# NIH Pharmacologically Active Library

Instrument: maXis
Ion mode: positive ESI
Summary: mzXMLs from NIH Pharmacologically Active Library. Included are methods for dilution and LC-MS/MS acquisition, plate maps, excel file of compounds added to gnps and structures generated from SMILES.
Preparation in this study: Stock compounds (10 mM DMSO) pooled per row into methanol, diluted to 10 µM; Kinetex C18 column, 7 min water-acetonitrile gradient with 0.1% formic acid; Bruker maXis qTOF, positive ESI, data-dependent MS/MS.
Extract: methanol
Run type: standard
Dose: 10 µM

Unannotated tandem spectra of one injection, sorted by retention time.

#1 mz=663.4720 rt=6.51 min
Product m/z	I
663.463	999
660.622	23
639.587	23
637.576	22
546.175	30
537.373	23
483.218	27
481.258	23
477.265	23
445.895	22
426.891	23
403.188	33
399.199	23
379.989	25
348.945	27
322.042	23
234.998	23
220.897	31
205.940	27
198.979	25
177.980	22
164.951	25

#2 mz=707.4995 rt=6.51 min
Product m/z	I
704.926	573
665.444	470
657.439	455
634.709	587
592.333	602
538.385	999
537.390	896
527.883	485
525.814	455
524.669	690
499.066	455
467.751	646
443.122	558
430.815	514
395.770	837
340.329	690
337.028	544
321.007	734
319.721	617
294.177	631
264.068	441
234.986	646

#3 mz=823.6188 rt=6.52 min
Product m/z	I
732.829	58
627.684	74
540.427	56
539.409	60
539.400	66
538.392	185
538.019	54
537.498	88
537.391	999
535.290	82
532.374	94
525.056	56
524.815	80
516.431	62
481.287	66
425.092	64
399.954	64
387.052	58
311.265	92
309.197	70
262.973	74
243.156	68

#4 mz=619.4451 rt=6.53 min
Product m/z	I
619.436	999
588.222	29
579.329	68
578.333	42
577.336	81
533.159	26
471.771	28
437.228	42
434.093	26
409.170	26
409.134	27
355.196	31
335.040	27
242.953	48
240.956	34
232.996	27
231.006	30
216.995	25
203.971	26
188.947	27
183.101	29
182.939	27

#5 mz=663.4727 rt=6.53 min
Product m/z	I
661.927	926
661.384	672
647.676	672
584.887	599
496.282	636
495.265	599
491.293	618
481.256	999
478.505	727
478.339	636
464.742	781
402.993	727
383.124	799
315.182	763
273.103	618
240.976	763
233.174	654
232.173	981
219.135	908
210.977	672
188.114	727
166.961	781

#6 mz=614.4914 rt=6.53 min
Product m/z	I
612.379	500
600.386	612
541.084	637
525.211	500
415.243	999
409.145	887
403.141	999
386.169	512
385.194	537
314.910	687
267.094	562
254.019	587
246.869	549
243.162	724
234.068	512
232.991	524
224.148	500
216.980	575
206.955	562
184.942	749
177.110	562
133.083	549

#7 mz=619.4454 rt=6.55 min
Product m/z	I
619.437	999
609.713	44
585.922	45
579.333	73
577.337	72
538.412	40
537.378	63
526.557	41
508.833	39
409.151	54
403.202	41
388.110	39
362.443	47
357.082	50
340.347	42
310.970	41
300.137	39
242.957	58
240.958	108
170.937	39
168.939	53
134.940	65

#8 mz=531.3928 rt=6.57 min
Product m/z	I
531.385	999
504.345	33
482.397	33
436.785	33
431.249	31
422.503	32
403.170	50
386.156	34
385.167	56
378.873	39
377.147	30
349.180	30
331.994	30
270.226	41
234.988	39
216.983	42
181.100	33
171.065	47
164.073	33
163.022	39
143.018	33
50.991	34

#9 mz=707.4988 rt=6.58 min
Product m/z	I
707.495	999
703.432	119
661.851	139
611.150	129
537.398	139
529.215	113
523.216	135
505.101	145
429.284	135
419.787	126
416.669	129
385.172	145
316.814	116
296.911	129
282.260	148
238.914	168
229.982	119
216.984	110
174.937	132
164.188	168
157.097	148
119.089	132

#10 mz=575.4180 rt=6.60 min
Product m/z	I
575.413	999
573.435	143
564.827	172
556.297	172
427.739	90
411.146	291
410.165	115
393.221	127
387.292	197
386.043	131
350.855	184
252.145	172
241.001	246
240.953	209
226.155	168
222.940	151
211.000	143
179.929	151
168.940	139
149.021	201
141.857	143
108.919	131

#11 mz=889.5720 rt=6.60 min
Product m/z	I
702.720	106
595.550	141
540.381	104
539.390	144
538.402	497
537.396	999
492.212	144
378.165	98
376.194	120
375.229	114
375.198	106
374.303	106
373.827	120
369.139	144
350.192	106
328.912	130
317.898	112
313.027	112
300.841	96
286.193	106
236.009	146
180.958	114

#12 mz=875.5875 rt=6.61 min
Product m/z	I
613.267	110
577.321	121
556.279	132
539.395	197
538.397	409
538.232	113
537.867	118
537.393	886
379.928	100
361.176	999
360.956	100
360.181	118
358.212	116
345.374	121
327.185	108
288.778	108
279.851	113
276.945	124
226.955	118
189.128	124
174.069	154
168.963	129

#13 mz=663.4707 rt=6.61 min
Product m/z	I
663.474	999
660.423	102
610.736	108
574.355	105
551.314	108
538.388	139
537.415	120
499.267	114
496.258	105
491.153	108
482.283	126
439.206	111
431.254	99
430.076	102
397.483	114
393.296	111
383.131	120
277.101	114
248.119	108
220.179	105
216.984	114
154.090	163

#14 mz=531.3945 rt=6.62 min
Product m/z	I
521.455	246
406.224	409
405.182	246
395.014	253
385.162	350
349.202	266
345.211	298
305.178	298
258.935	253
254.115	376
216.988	279
215.085	279
171.008	415
161.023	266
144.972	370
143.015	999
139.889	272
134.989	260
133.028	285
105.999	337
105.000	266
76.018	266

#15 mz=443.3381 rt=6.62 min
Product m/z	I
443.334	999
437.342	56
410.210	23
394.710	48
391.167	60
388.150	47
387.033	75
363.326	62
360.226	26
344.834	35
341.251	40
320.095	42
292.721	70
288.315	48
261.120	50
259.194	67
252.983	54
228.096	57
190.126	67
129.095	73
111.071	69
106.075	29

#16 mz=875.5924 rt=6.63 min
Product m/z	I
801.485	129
699.257	124
622.037	158
590.334	290
541.483	141
539.392	170
538.385	124
537.507	124
537.391	999
520.197	187
505.110	207
365.100	178
362.227	158
361.277	145
361.173	207
360.222	191
354.897	166
261.964	170
233.119	166
226.946	166
217.054	124
107.963	153

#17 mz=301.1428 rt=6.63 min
Product m/z	I
299.203	433
288.014	133
287.116	411
283.117	488
271.058	311
254.937	511
254.156	411
245.118	455
243.103	455
212.869	355
212.237	999
212.141	366
201.042	89
181.079	155
180.070	344
150.063	289
146.992	544

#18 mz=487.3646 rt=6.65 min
Product m/z	I
485.369	936
485.110	491
422.731	634
419.309	714
411.387	619
392.881	666
371.809	602
364.104	888
362.181	666
336.995	508
305.143	793
289.736	999
277.084	491
261.754	539
238.148	476
234.080	602
223.041	571
220.942	587
216.922	650
201.864	714
158.101	491
119.076	602

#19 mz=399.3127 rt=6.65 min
Product m/z	I
383.739	836
355.212	581
353.365	720
333.203	906
312.326	279
312.298	743
303.161	673
288.041	859
210.131	999
207.832	999
198.996	581
176.155	743
155.902	906
128.107	720

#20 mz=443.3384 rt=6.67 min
Product m/z	I
443.334	999
440.402	167
404.176	154
385.159	141
373.722	180
353.678	158
314.285	180
306.215	150
298.177	167
297.192	198
292.874	277
269.150	233
262.098	189
234.991	158
233.000	189
228.799	123
198.998	185
184.104	180
182.022	150
180.942	180
134.942	176
91.886	123

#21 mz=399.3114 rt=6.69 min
Product m/z	I
397.462	394
386.335	242
360.148	327
359.148	957
359.097	285
316.129	388
315.122	466
299.223	230
299.127	279
269.118	236
228.068	260
227.864	272
227.070	999
218.952	303
218.146	230
209.243	254
201.143	230
195.080	460
175.010	236
142.063	236
104.051	242
71.919	351

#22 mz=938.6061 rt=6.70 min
Product m/z	I
766.796	94
758.508	94
617.329	111
538.395	156
537.700	97
537.481	116
537.391	999
462.762	94
429.264	162
425.364	97
424.263	114
421.267	91
378.837	99
325.175	131
305.755	122
303.050	99
294.853	150
288.916	91
260.146	102
240.914	99
220.944	167
158.963	99

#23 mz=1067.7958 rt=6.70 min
Product m/z	I
727.370	210
556.294	240
555.376	216
554.398	432
554.383	222
554.369	292
554.353	275
553.369	999
540.412	216
537.390	485
537.371	304
493.055	205
439.433	263
437.804	263
408.216	234
315.199	245
314.204	257
313.175	461
306.790	269
277.167	205
143.006	257
140.063	210

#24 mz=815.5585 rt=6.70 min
Product m/z	I
811.567	122
540.414	159
539.402	165
538.389	283
537.392	999
508.303	128
416.022	118
403.177	128
390.238	165
381.877	128
378.880	159
324.325	111
301.147	152
300.295	118
296.191	115
287.008	159
257.971	122
237.270	159
206.108	152
199.057	125
187.035	149
158.968	118

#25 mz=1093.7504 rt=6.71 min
Product m/z	I
593.355	126
580.325	162
579.328	493
578.327	671
577.326	999
577.258	123
576.244	150
502.995	144
491.491	129
423.910	138
411.136	175
410.150	251
409.145	521
386.731	150
307.233	123
283.130	153
242.964	172
241.965	126
240.957	190
238.784	120
184.888	138
158.963	165

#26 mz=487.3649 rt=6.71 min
Product m/z	I
487.359	999
485.391	98
485.299	83
484.792	98
484.453	92
419.220	88
353.207	85
337.313	92
318.853	98
312.675	79
311.258	81
295.096	94
281.201	121
275.146	138
240.837	102
213.128	119
174.132	94
172.110	79
170.093	102
161.091	90
145.075	79
121.102	83

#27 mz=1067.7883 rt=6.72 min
Product m/z	I
1031.516	215
571.710	270
569.357	221
555.260	254
554.396	353
554.358	679
553.379	999
552.431	265
551.394	281
549.436	204
539.914	215
538.407	226
537.395	508
529.393	204
519.094	221
456.975	204
329.088	237
324.024	210
313.179	464
293.076	248
230.918	232
226.962	287

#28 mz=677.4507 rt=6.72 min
Product m/z	I
631.484	471
631.419	432
619.359	480
603.023	375
541.413	451
540.432	538
538.429	384
538.378	999
537.402	394
537.370	653
535.110	538
471.698	413
386.160	394
367.290	442
331.117	500
330.104	394
298.983	384
284.102	615
217.990	365
202.969	500
160.990	384
149.130	413

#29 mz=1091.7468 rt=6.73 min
Product m/z	I
875.255	90
581.317	156
580.349	133
580.320	168
579.393	109
579.331	372
578.338	348
577.333	999
572.858	92
571.106	90
537.396	163
447.839	107
415.211	116
413.161	114
412.156	99
411.148	163
409.147	180
392.853	116
376.730	116
374.901	95
242.958	322
240.957	144

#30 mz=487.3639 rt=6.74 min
Product m/z	I
487.357	999
485.462	172
485.348	143
485.273	131
448.215	160
399.271	131
364.796	131
362.879	164
357.158	184
299.782	160
288.109	184
255.173	184
250.933	184
229.758	213
218.867	168
217.189	160
213.137	217
193.157	151
187.032	213
165.066	197
160.957	156
94.028	164

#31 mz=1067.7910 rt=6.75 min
Product m/z	I
809.394	228
730.650	244
584.811	205
555.439	211
555.383	322
554.375	278
554.357	372
554.341	394
553.369	999
551.415	222
538.396	488
537.394	672
481.864	222
442.946	194
372.201	244
370.207	194
350.904	228
314.187	427
313.175	305
246.945	200
201.085	222
133.985	211

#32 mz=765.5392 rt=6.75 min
Product m/z	I
765.532	999
763.517	82
748.397	93
730.531	99
718.413	77
698.411	108
693.548	80
638.270	82
617.944	88
602.789	97
596.439	75
569.325	82
539.739	108
537.389	84
537.383	75
409.211	115
310.830	73
304.814	80
261.867	97
247.198	128
211.009	102
144.955	115

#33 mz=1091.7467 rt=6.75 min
Product m/z	I
696.229	136
690.679	130
583.348	130
581.326	121
580.334	195
579.332	586
578.342	171
578.331	236
577.334	999
573.383	115
572.092	165
537.398	150
419.134	115
413.150	150
411.144	504
409.154	416
406.887	174
358.883	127
255.131	133
242.953	121
240.961	118
225.196	130

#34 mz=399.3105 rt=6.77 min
Product m/z	I
399.308	999
381.330	39
379.253	98
376.371	118
358.201	46
351.139	62
308.222	82
303.037	100
297.210	74
296.127	103
260.748	90
258.983	77
257.093	95
253.155	62
242.170	136
228.138	123
219.156	62
216.987	77
209.111	90
208.102	46
196.109	77
161.058	82

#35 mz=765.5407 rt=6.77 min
Product m/z	I
738.147	666
685.985	565
639.251	593
589.078	550
582.883	637
580.315	536
573.664	478
539.395	478
538.386	536
537.403	999
516.156	492
505.075	492
486.691	811
457.286	753
411.138	507
375.738	550
345.171	463
324.207	608
262.893	550
249.171	753
239.730	985
216.987	550

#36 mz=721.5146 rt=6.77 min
Product m/z	I
721.504	999
719.492	90
636.326	99
588.200	78
537.393	92
526.289	101
524.888	85
518.977	119
505.334	67
448.169	101
437.164	101
409.424	83
397.134	117
378.920	103
340.116	101
334.884	73
331.161	87
262.860	69
216.981	67
195.998	103
162.907	96
158.974	108

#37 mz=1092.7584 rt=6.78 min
Product m/z	I
723.170	276
581.325	246
580.342	587
579.328	336
578.341	321
577.330	999
539.374	216
537.390	191
526.408	216
502.992	201
413.146	447
411.135	226
409.155	326
386.967	326
350.207	206
320.128	211
242.960	241
240.975	271
240.949	437
222.949	176
201.009	246
168.937	181

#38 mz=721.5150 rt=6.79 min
Product m/z	I
721.507	999
625.218	53
617.829	49
578.014	47
571.058	47
558.364	63
539.382	54
537.390	48
535.230	48
507.097	56
481.273	53
427.747	56
421.068	53
411.020	56
403.085	48
397.713	68
366.714	53
345.688	48
303.186	63
180.145	46
177.123	57
117.091	47

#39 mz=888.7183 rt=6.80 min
Product m/z	I
802.612	77
668.585	75
598.710	81
552.800	83
539.387	77
538.390	163
537.393	301
429.296	69
377.223	96
377.164	92
375.303	484
374.304	999
374.138	73
373.245	120
306.800	108
304.990	77
297.206	69
260.188	73
242.849	116
234.732	73
194.906	75
166.162	90

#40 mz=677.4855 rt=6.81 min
Product m/z	I
677.479	999
669.435	29
645.187	31
634.327	34
628.651	29
617.364	28
591.152	34
582.848	31
564.561	33
547.017	29
537.395	128
443.809	29
411.722	37
398.976	38
357.865	31
338.294	34
310.300	29
245.271	30
203.880	28
167.051	27
163.118	32
135.091	40

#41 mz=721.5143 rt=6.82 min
Product m/z	I
721.506	999
709.483	293
687.439	250
616.346	228
599.110	385
538.259	250
497.693	235
497.267	293
491.267	214
488.870	428
471.357	207
455.423	293
448.332	250
395.133	350
374.905	293
306.783	264
286.893	214
282.036	307
275.113	235
254.962	328
162.973	228
140.077	235

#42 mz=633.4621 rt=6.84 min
Product m/z	I
631.955	753
631.740	661
586.482	707
555.706	600
547.134	615
530.264	738
521.769	815
520.342	661
500.909	999
494.914	538
480.842	538
470.316	800
452.476	615
449.965	600
438.229	569
311.339	723
299.007	723
262.128	692
187.915	815
175.132	630
149.926	784
140.955	676

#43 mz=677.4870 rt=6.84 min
Product m/z	I
677.481	999
669.734	68
668.462	63
666.673	73
662.183	79
635.322	100
606.670	72
585.793	65
570.336	77
539.387	65
538.401	115
537.402	234
497.756	70
317.196	80
313.133	73
290.115	61
274.945	61
231.945	75
208.016	63
184.885	65
165.875	105
139.122	75

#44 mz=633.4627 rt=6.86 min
Product m/z	I
606.125	626
587.431	760
544.371	730
538.399	626
481.810	715
454.264	715
409.697	850
328.114	656
287.055	745
261.780	686
257.173	924
252.999	671
248.994	656
234.993	969
233.867	745
220.974	656
219.819	641
218.990	626
216.992	596
201.000	999
195.944	730
195.115	626

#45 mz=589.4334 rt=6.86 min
Product m/z	I
589.428	999
587.354	37
571.272	31
565.531	34
499.386	43
490.138	33
473.117	34
450.382	35
440.406	32
435.114	37
393.229	54
353.967	32
308.836	31
304.174	38
296.057	35
271.156	35
235.001	37
178.931	31
165.900	37
162.968	33
144.967	36
135.116	35

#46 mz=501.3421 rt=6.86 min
Product m/z	I
501.336	999
499.342	188
498.062	229
495.356	106
472.338	229
455.308	182
398.411	165
397.173	188
386.923	253
385.175	118
294.194	288
280.304	247
263.767	159
255.850	106
255.808	100
251.232	141
249.085	176
172.996	264
167.025	353
154.897	147
113.022	118
99.081	229

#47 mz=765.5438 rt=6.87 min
Product m/z	I
762.570	357
719.490	367
715.460	394
708.789	376
685.446	467
538.850	367
538.393	357
537.389	999
479.167	431
401.058	357
393.785	541
375.841	394
368.783	431
349.231	321
321.974	504
250.171	458
249.153	339
247.195	348
245.140	357
229.773	440
168.999	403
165.939	394

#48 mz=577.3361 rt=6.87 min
Product m/z	I
430.773	380
419.154	371
411.133	300
409.146	292
362.158	371
356.969	495
338.187	310
324.938	371
322.214	310
316.314	310
288.101	345
282.076	513
257.754	371
242.957	999
241.961	292
240.957	760
222.943	345
216.983	371
188.945	398
158.101	460
129.986	433
119.085	416

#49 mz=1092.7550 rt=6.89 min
Product m/z	I
773.076	107
747.323	110
667.767	104
580.337	234
579.334	669
578.332	426
577.332	999
575.032	113
537.432	110
537.393	158
412.150	104
411.144	308
410.149	150
409.139	356
391.029	110
357.913	113
345.270	102
296.698	107
242.954	104
240.955	254
184.885	124
170.929	147

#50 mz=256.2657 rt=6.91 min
Product m/z	I
256.262	999
240.902	177
212.135	137
200.873	162
200.207	148
194.959	188
189.920	148
186.194	198
184.107	159
172.170	130
171.102	195
163.029	133
158.091	151
156.084	162
144.137	173
140.985	137
130.124	130
119.091	162
114.082	170
102.090	198
88.069	144
67.011	119

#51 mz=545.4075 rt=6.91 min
Product m/z	I
540.150	691
514.836	602
465.563	735
460.441	676
378.795	647
370.283	632
349.189	602
333.163	602
330.122	602
301.093	720
300.195	852
261.014	999
252.963	647
248.025	617
222.967	691
218.137	764
204.974	573
185.004	705
164.930	823
162.936	661
114.010	573
105.006	602

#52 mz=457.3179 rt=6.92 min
Product m/z	I
457.312	999
455.245	88
444.145	91
415.239	78
407.039	125
391.147	101
387.228	152
311.135	108
292.187	179
287.153	98
287.092	155
275.163	118
267.921	159
263.150	135
255.058	78
228.180	111
221.122	165
198.875	81
187.098	118
175.076	145
168.872	132
149.055	105

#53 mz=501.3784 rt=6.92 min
Product m/z	I
501.374	999
499.293	57
498.382	37
493.586	61
403.169	41
397.090	43
392.329	34
377.193	59
371.260	53
362.996	37
351.228	43
343.184	38
331.965	49
319.045	50
305.161	38
294.925	51
269.938	37
226.847	51
215.018	37
195.134	48
164.078	49
149.050	45

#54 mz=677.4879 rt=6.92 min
Product m/z	I
677.486	999
675.042	70
670.419	63
666.950	71
657.893	65
575.343	61
552.342	60
537.393	185
455.198	91
420.374	61
387.236	60
385.152	65
377.197	63
371.763	78
339.976	78
331.128	78
308.032	65
261.046	71
236.973	65
233.001	73
227.102	66
158.903	60

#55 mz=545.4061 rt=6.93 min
Product m/z	I
545.401	999
527.399	112
509.171	124
403.160	118
401.166	130
369.261	115
365.291	115
347.378	149
328.233	115
303.075	121
273.130	177
261.046	118
259.037	133
243.138	192
222.994	115
220.998	140
206.080	130
168.929	112
164.931	143
156.992	130
140.141	130
75.968	124

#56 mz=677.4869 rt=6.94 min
Product m/z	I
675.500	264
675.457	292
573.378	321
538.426	314
538.380	342
537.393	999
527.326	285
506.430	278
438.300	350
410.226	314
403.152	278
374.304	321
290.085	321
289.069	314
262.841	271
226.931	257
220.939	300
202.986	321
181.049	285
161.025	449
123.940	264
107.974	292

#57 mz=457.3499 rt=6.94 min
Product m/z	I
457.350	999
455.275	72
421.889	61
407.337	67
397.328	51
348.169	69
341.042	56
331.222	62
328.183	62
313.186	52
311.129	69
278.172	66
263.096	66
262.167	56
261.138	64
249.862	67
247.123	57
202.974	71
178.086	56
166.101	66
161.989	72
138.066	72

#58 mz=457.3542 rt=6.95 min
Product m/z	I
457.351	999
443.449	63
425.047	82
392.164	105
379.036	67
378.958	95
373.253	61
368.218	57
367.191	78
353.735	63
348.273	88
342.333	72
337.829	57
313.207	59
307.711	53
297.828	99
262.131	76
261.130	86
251.176	74
196.935	67
168.841	99
149.096	84

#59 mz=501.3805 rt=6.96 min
Product m/z	I
501.375	999
499.480	54
482.410	68
426.295	68
425.794	64
417.421	68
368.187	80
366.223	52
355.966	50
340.226	74
305.158	122
288.998	84
280.878	74
273.110	66
254.029	70
253.104	100
233.171	94
218.999	90
216.181	106
208.116	66
133.060	96
115.090	54

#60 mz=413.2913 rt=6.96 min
Product m/z	I
413.291	999
372.742	180
369.166	174
351.750	159
351.053	174
341.321	227
332.208	196
313.214	217
303.044	190
292.092	259
279.891	196
273.215	180
250.167	185
217.110	196
214.120	180
202.119	185
201.008	275
188.896	280
161.129	227
158.953	169
119.088	164
109.054	254
